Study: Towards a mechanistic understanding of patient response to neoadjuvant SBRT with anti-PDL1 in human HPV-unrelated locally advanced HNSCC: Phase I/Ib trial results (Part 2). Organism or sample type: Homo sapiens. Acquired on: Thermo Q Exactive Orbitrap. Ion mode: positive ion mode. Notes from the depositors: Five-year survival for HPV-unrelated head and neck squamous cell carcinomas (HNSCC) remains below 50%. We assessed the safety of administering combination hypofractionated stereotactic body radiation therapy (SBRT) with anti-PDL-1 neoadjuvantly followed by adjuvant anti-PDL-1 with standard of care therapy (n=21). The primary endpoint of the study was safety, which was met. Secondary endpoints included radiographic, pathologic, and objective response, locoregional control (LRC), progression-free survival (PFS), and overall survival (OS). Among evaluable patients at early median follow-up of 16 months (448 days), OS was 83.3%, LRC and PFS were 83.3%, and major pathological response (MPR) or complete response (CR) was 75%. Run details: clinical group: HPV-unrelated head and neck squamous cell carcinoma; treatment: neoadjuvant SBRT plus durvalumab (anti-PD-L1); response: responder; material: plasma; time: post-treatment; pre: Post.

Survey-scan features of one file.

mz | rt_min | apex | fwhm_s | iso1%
140.068 | 3.76 | 6.8e4 | 2 | -
828.551 | 3.76 | 5.8e4 | 3 | 45
332.331 | 3.76 | 5.0e4 | 2 | 23
258.279 | 3.76 | 3.3e4 | 2 | -
284.331 | 3.76 | 2.6e4 | 2 | -
725.557 | 3.76 | 2.6e4 | 3 | 60
830.564 | 3.76 | 2.3e4 | 3 | 38
832.582 | 3.76 | 2.0e4 | 3 | 40
834.598 | 3.76 | 1.5e4 | 3 | 43
256.300 | 3.76 | 1.4e4 | 2 | -
326.378 | 3.76 | 1.2e4 | 2 | -
125.082 | 3.76 | 1.2e4 | 3 | -
543.325 | 3.76 | 9.3e3 | 11 | -
360.362 | 3.76 | 8.9e3 | 2 | -
568.337 | 3.76 | 8.2e3 | 13 | -
754.535 | 3.76 | 7.7e3 | 3 | -
750.542 | 3.76 | 6.1e3 | 3 | -
757.556 | 3.76 | 5.9e3 | 3 | -
807.633 | 3.76 | 5.6e3 | 4 | -
766.573 | 3.76 | 5.3e3 | 3 | -
742.572 | 3.76 | 4.7e3 | 10 | -
733.556 | 3.76 | 4.7e3 | 3 | -
767.575 | 3.76 | 4.4e3 | 9 | -
833.650 | 3.76 | 3.8e3 | 6 | -
856.580 | 3.76 | 3.2e3 | 3 | -
133.033 | 3.78 | 3.2e5 | 1 | -
101.071 | 3.79 | 4.9e5 | 12 | -
94.547 | 3.79 | 2.6e5 | 3 | -
104.030 | 3.79 | 1.9e5 | 4 | -
73.532 | 3.79 | 1.8e5 | 4 | -
343.924 | 3.79 | 1.7e5 | 3 | -
341.923 | 3.79 | 1.7e5 | 4 | -
813.682 | 3.79 | 7.5e4 | 1 | -
94.545 | 3.80 | 5.1e5 | 2 | -
195.020 | 3.80 | 5.0e5 | 5 | -
782.569 | 3.80 | 5.0e5 | 4 | -
137.998 | 3.80 | 4.8e5 | 3 | -
400.763 | 3.80 | 4.7e5 | 4 | -
97.991 | 3.80 | 4.5e5 | 5 | -
297.146 | 3.80 | 4.3e5 | 3 | -
203.021 | 3.80 | 4.2e5 | 4 | -
212.986 | 3.80 | 3.9e5 | 14 | -
82.537 | 3.80 | 3.9e5 | 3 | -
204.020 | 3.80 | 3.8e5 | 2 | -
134.530 | 3.80 | 3.6e5 | 4 | -
143.959 | 3.80 | 3.5e5 | 13 | -
784.584 | 3.80 | 3.1e5 | 4 | 53
180.044 | 3.80 | 2.9e5 | 4 | -
221.994 | 3.80 | 2.7e5 | 5 | -
184.013 | 3.80 | 2.7e5 | 5 | -
289.631 | 3.80 | 2.7e5 | 3 | -
114.558 | 3.80 | 2.6e5 | 2 | -
810.600 | 3.80 | 2.6e5 | 4 | -
121.958 | 3.80 | 2.6e5 | 5 | -
113.518 | 3.80 | 2.6e5 | 2 | -
482.323 | 3.80 | 2.5e5 | 3 | -
525.374 | 3.80 | 2.5e5 | 4 | -
523.358 | 3.80 | 2.5e5 | 4 | -
336.909 | 3.80 | 2.4e5 | 3 | -
785.652 | 3.80 | 2.3e5 | 2 | -
223.014 | 3.80 | 2.2e5 | 2 | -
130.035 | 3.80 | 2.2e5 | 2 | -
330.876 | 3.80 | 2.2e5 | 3 | -
701.558 | 3.80 | 2.2e5 | 3 | -
546.355 | 3.80 | 2.1e5 | 3 | -
186.000 | 3.80 | 2.0e5 | 2 | -
328.878 | 3.80 | 2.0e5 | 4 | -
343.285 | 3.80 | 2.0e5 | 4 | -
152.047 | 3.80 | 2.0e5 | 5 | -
81.996 | 3.80 | 2.0e5 | 4 | -
204.011 | 3.80 | 1.9e5 | 7 | -
317.659 | 3.80 | 1.9e5 | 4 | -
125.038 | 3.80 | 1.8e5 | 4 | -
146.989 | 3.80 | 1.8e5 | 4 | -
296.647 | 3.80 | 1.8e5 | 3 | -
86.559 | 3.80 | 1.7e5 | 5 | -
339.908 | 3.80 | 1.7e5 | 4 | -
756.554 | 3.80 | 1.7e5 | 2 | -
378.242 | 3.80 | 1.7e5 | 4 | -
227.015 | 3.80 | 1.7e5 | 5 | -
99.531 | 3.80 | 1.4e5 | 1 | -
340.905 | 3.80 | 1.4e5 | 3 | -
114.516 | 3.80 | 1.2e5 | 2 | -
731.605 | 3.80 | 1.2e5 | 4 | -
106.952 | 3.80 | 1.2e5 | 2 | -
117.015 | 3.80 | 1.2e5 | 2 | -
729.589 | 3.80 | 1.2e5 | 2 | -
187.997 | 3.80 | 1.1e5 | 2 | -
189.489 | 3.80 | 1.1e5 | 1 | -
408.747 | 3.80 | 1.0e5 | 2 | -
403.761 | 3.80 | 9.6e4 | 1 | -
104.955 | 3.80 | 2.1e5 | 3 | -
130.958 | 3.80 | 1.5e5 | 2 | -
315.929 | 3.80 | 1.2e5 | 5 | -
148.987 | 3.81 | 1.1e5 | 3 | -
171.959 | 3.81 | 5.0e5 | 5 | -
166.980 | 3.81 | 4.5e5 | 5 | -
225.972 | 3.81 | 4.2e5 | 4 | -
118.028 | 3.81 | 4.2e5 | 5 | -
104.008 | 3.81 | 4.0e5 | 3 | -
